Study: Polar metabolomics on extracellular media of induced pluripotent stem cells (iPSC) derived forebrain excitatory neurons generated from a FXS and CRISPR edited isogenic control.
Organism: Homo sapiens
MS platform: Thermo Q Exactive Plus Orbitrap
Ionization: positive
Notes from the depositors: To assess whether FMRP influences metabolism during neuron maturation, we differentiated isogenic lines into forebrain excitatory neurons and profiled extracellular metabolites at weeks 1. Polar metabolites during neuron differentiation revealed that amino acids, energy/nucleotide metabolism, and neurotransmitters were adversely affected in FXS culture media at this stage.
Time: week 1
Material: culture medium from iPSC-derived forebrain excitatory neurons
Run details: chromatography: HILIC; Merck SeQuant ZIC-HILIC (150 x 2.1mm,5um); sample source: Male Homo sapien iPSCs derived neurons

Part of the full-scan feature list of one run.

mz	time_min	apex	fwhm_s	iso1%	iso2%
315.050	9.67	4.3e4	31	-	-
140.986	9.67	3.7e4	33	-	-
294.118	9.67	3.5e4	16	-	-
224.114	9.67	3.4e4	45	-	-
156.140	9.67	3.0e4	17	-	-
272.017	9.67	3.0e4	12	-	-
168.113	9.67	3.0e4	26	-	-
183.113	9.67	2.9e4	29	-	-
411.062	9.69	4.2e5	20	27	-
166.097	9.69	1.2e5	31	-	-
148.087	9.69	1.0e5	29	-	-
665.046	9.69	9.8e4	28	-	-
274.023	9.69	8.8e4	35	-	-
126.092	9.69	8.5e4	31	-	-
217.154	9.69	7.3e4	19	-	-
671.063	9.69	6.1e4	26	-	-
246.134	9.69	5.6e4	13	-	-
154.123	9.69	4.5e4	49	-	-
470.143	9.69	4.4e4	23	-	-
627.086	9.69	4.3e4	16	-	-
208.108	9.69	4.2e4	22	-	-
150.091	9.69	4.0e4	60	-	-
659.029	9.69	4.0e4	12	-	-
142.026	9.69	4.0e4	12	-	-
97.029	9.69	3.8e4	20	-	-
162.103	9.69	3.5e4	33	-	-
178.097	9.69	3.4e4	22	-	-
137.107	9.69	3.4e4	17	-	-
227.103	9.69	2.9e4	15	-	-
205.086	9.69	2.9e4	7	-	-
291.640	9.69	2.7e4	23	-	-
427.039	9.72	4.8e5	20	15	-
433.044	9.72	3.5e5	26	-	-
332.109	9.72	2.6e5	13	12	-
171.088	9.72	1.0e5	35	-	-
254.987	9.72	7.3e4	32	-	-
112.095	9.72	4.5e4	77	-	-
156.098	9.72	4.1e4	31	-	-
156.102	9.72	4.0e4	35	-	-
261.121	9.72	3.9e4	41	-	-
